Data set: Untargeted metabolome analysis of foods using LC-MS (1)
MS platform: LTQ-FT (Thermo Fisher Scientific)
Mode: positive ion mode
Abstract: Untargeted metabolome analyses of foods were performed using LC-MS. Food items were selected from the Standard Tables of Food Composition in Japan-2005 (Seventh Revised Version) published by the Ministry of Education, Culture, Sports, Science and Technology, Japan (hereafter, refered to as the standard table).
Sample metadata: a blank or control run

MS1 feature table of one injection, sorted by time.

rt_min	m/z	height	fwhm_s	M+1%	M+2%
67.90	460.337	2.9e3	16	-	-
67.90	502.184	2.8e3	14	-	-
67.90	458.278	2.5e3	38	-	-
67.93	424.926	3.8e3	16	-	-
67.93	364.269	3.7e3	20	-	-
67.93	920.651	2.5e3	18	-	-
68.06	552.409	4.4e3	19	-	-
68.06	392.264	2.5e3	21	42	-
68.06	376.287	2.5e3	31	-	-
68.09	373.240	3.6e3	15	-	-
68.12	690.520	3.2e3	25	-	-
68.25	355.229	4.5e3	42	-	-
68.25	311.221	2.9e3	12	-	-
68.25	392.264	2.6e3	27	-	-
68.28	426.288	4.9e3	34	-	-
68.31	440.267	4.6e3	46	-	-
68.31	343.266	3.9e3	13	-	-
68.31	1380.933	3.6e3	15	-	-
68.31	396.259	2.8e3	51	-	-
68.31	198.185	2.5e3	105	-	-
68.35	789.122	4.7e3	27	-	-
68.35	394.563	2.7e3	15	-	-
68.38	920.645	2.7e3	37	-	-
68.41	613.763	5.8e3	14	-	-
68.41	552.389	4.0e3	21	-	-
68.41	424.920	3.4e3	21	-	-
68.41	346.258	3.2e3	32	-	-
68.41	394.566	2.9e3	29	-	-
68.44	373.240	4.0e3	40	-	-
68.44	341.250	3.8e3	15	27	-
68.47	392.287	3.5e3	31	-	-
68.51	249.206	2.7e3	50	-	-
68.51	422.293	2.6e3	40	-	-
68.54	364.269	4.4e3	48	-	-
68.54	394.580	3.2e3	21	-	-
68.60	552.417	3.4e3	10	-	-
68.60	1380.952	3.2e3	12	-	-
68.60	376.287	2.8e3	40	-	-
68.64	341.250	4.1e3	11	-	-
68.64	424.936	3.3e3	10	-	-
68.67	552.399	4.2e3	23	-	-
68.67	355.229	4.2e3	17	27	-
68.67	357.245	3.1e3	10	-	-
68.70	343.266	4.8e3	42	-	-
68.70	413.233	2.5e3	27	-	-
68.70	311.221	2.5e3	13	-	-
68.73	394.572	3.6e3	17	-	-
68.73	424.923	3.3e3	11	-	-
68.73	460.332	2.5e3	15	-	-
68.76	613.764	5.8e3	13	-	-
68.76	789.123	4.9e3	13	-	-
68.79	392.287	3.1e3	13	-	-
68.86	613.795	5.3e3	15	-	-
68.89	327.271	2.8e3	29	-	-
68.89	297.242	2.5e3	22	-	-
68.89	502.190	2.5e3	40	-	-
68.92	249.206	3.5e3	52	-	-
68.92	346.258	2.8e3	13	-	-
68.92	424.940	2.7e3	23	-	-
68.95	690.473	5.1e3	7	-	-
68.95	789.106	3.3e3	7	-	-
68.95	394.562	2.8e3	26	-	-
69.01	440.267	3.8e3	23	-	-
69.01	357.245	3.2e3	23	-	-
69.01	422.296	2.5e3	15	-	-
69.04	552.397	4.1e3	32	-	-
69.04	346.258	3.4e3	7	-	-
69.04	424.928	3.4e3	68	-	-
69.04	396.259	2.8e3	23	-	-
69.07	789.135	4.6e3	59	-	-
69.07	355.230	3.7e3	13	-	-
69.07	920.640	2.7e3	15	-	-
69.11	613.763	4.5e3	8	-	-
69.11	394.573	3.1e3	41	-	-
69.14	359.261	3.3e3	79	-	-
69.14	327.271	3.1e3	24	-	-
69.17	311.221	2.9e3	15	-	-
69.23	1380.938	3.4e3	39	-	-
69.23	424.923	3.2e3	54	-	-
69.27	392.287	3.0e3	39	-	-
69.29	355.229	3.7e3	13	-	-
69.29	422.293	3.1e3	16	-	-
69.32	392.264	2.8e3	53	-	-
69.36	440.267	3.8e3	76	-	-
69.39	311.221	2.6e3	9	-	-
69.42	613.780	5.6e3	33	-	-
69.42	341.250	4.5e3	26	-	-
69.42	458.278	2.5e3	32	-	-
69.45	690.500	5.9e3	33	-	-
69.45	613.785	5.3e3	20	-	-
69.45	789.143	3.9e3	18	-	-
69.48	552.404	3.6e3	33	-	-
69.51	424.941	3.4e3	24	-	-
69.51	394.589	3.2e3	30	-	-
69.54	373.240	3.9e3	49	28	-
69.54	327.271	2.6e3	20	-	-
69.63	424.931	3.0e3	39	-	-
69.63	360.238	2.9e3	85	-	-
69.63	460.342	2.8e3	31	-	-
69.66	249.206	2.6e3	23	-	-
69.69	613.797	6.1e3	22	-	-
69.69	392.287	3.1e3	36	-	-
69.69	413.233	2.8e3	49	-	-
69.69	460.356	2.6e3	19	-	-
69.73	552.414	4.2e3	41	-	-
69.76	690.527	5.9e3	17	-	-
69.76	341.250	4.7e3	26	22	-
69.76	552.426	4.1e3	21	-	-
69.76	359.261	4.1e3	37	-	-
69.76	355.230	3.8e3	21	-	-
69.76	394.597	3.3e3	8	-	-
69.82	613.788	6.1e3	19	-	-
69.82	426.288	5.6e3	132	-	-
69.82	422.293	2.9e3	10	-	-
69.85	690.491	5.0e3	17	-	-
69.85	613.772	3.9e3	12	-	-
69.92	343.266	3.9e3	58	-	-
69.92	311.221	3.2e3	34	-	-
69.92	387.219	2.6e3	74	-	-
69.92	297.242	2.5e3	64	-	-
69.95	690.502	5.7e3	17	-	-
69.95	789.141	4.5e3	21	-	-
69.98	327.271	3.4e3	30	-	-
69.98	360.238	2.7e3	63	-	-
70.01	424.935	3.3e3	23	-	-
70.01	422.256	2.7e3	72	-	-
70.01	376.287	2.7e3	54	-	-
70.01	502.197	2.5e3	56	-	-
70.04	424.944	3.6e3	38	-	-
70.08	364.269	6.0e3	83	-	-
70.08	613.816	4.1e3	15	-	-
70.08	413.233	3.4e3	80	-	-
70.08	249.206	3.1e3	11	-	-
70.08	789.189	2.9e3	11	-	-
70.11	552.419	4.3e3	15	-	-
70.11	373.240	4.2e3	25	-	-
70.11	394.588	3.7e3	34	-	-
70.11	1380.975	3.7e3	28	-	-
70.11	1104.797	2.6e3	30	-	-
70.17	408.277	6.0e3	48	-	-
70.17	355.230	4.3e3	25	-	-
70.17	920.675	2.7e3	13	-	-
70.23	357.245	3.0e3	17	-	-
70.26	373.240	3.8e3	10	-	-
70.26	460.353	2.7e3	68	-	-
70.26	297.242	2.6e3	38	-	-
70.30	424.931	4.4e3	8	-	-
70.30	311.221	2.9e3	23	-	-
70.36	355.229	4.3e3	10	30	-
70.36	392.287	2.8e3	13	-	-
70.42	341.250	5.1e3	48	-	-
70.42	228.196	4.9e3	31	-	-
70.42	311.221	3.7e3	8	-	-
70.45	343.266	5.3e3	10	-	-
70.52	373.240	3.9e3	23	-	-
70.52	228.195	3.7e3	25	-	-
70.58	355.230	4.9e3	66	-	-
70.58	376.287	2.6e3	19	-	-
70.62	390.267	5.2e3	113	-	-
70.62	552.405	4.3e3	38	-	-
70.62	440.267	3.3e3	21	-	-
70.62	502.188	2.5e3	15	-	-
70.65	613.768	5.0e3	13	-	-
70.65	327.271	3.7e3	53	29	-
70.65	394.569	3.0e3	11	-	-
70.65	552.394	2.9e3	21	-	-
70.65	424.923	2.6e3	25	-	-
70.68	789.140	5.3e3	48	-	-
70.68	394.578	3.6e3	34	-	-
70.68	311.221	3.5e3	15	24	-
70.68	1104.776	2.7e3	25	-	-
70.71	392.287	3.0e3	27	-	-
70.74	341.250	5.3e3	21	27	-
70.77	920.661	2.9e3	32	-	-
70.81	690.526	5.2e3	11	-	-
70.84	373.240	4.0e3	11	-	-
70.84	460.342	2.8e3	45	-	-
70.87	613.772	4.1e3	7	-	-
70.87	394.582	3.5e3	61	-	-
70.87	404.282	2.6e3	9	-	-
70.90	424.939	3.8e3	15	-	-
70.90	376.287	2.9e3	21	-	-
70.90	392.287	2.9e3	9	-	-
70.90	1104.802	2.5e3	52	-	-
70.93	789.156	4.7e3	34	-	-
70.93	1380.982	3.8e3	17	-	-
70.93	394.587	3.5e3	15	-	-
70.96	297.242	2.8e3	19	-	-
70.96	394.298	2.5e3	17	-	-
70.99	404.282	2.8e3	38	-	-
71.03	311.221	3.8e3	8	-	-
71.06	690.496	5.3e3	12	-	-
71.06	789.135	4.3e3	33	-	-
71.06	613.768	3.7e3	16	-	-
71.06	552.400	3.2e3	6	-	-
71.09	343.266	5.3e3	34	-	-
71.09	440.267	3.4e3	27	-	-
71.12	341.250	4.6e3	18	-	-
71.12	373.240	4.6e3	21	-	-
71.12	327.271	3.4e3	24	-	-
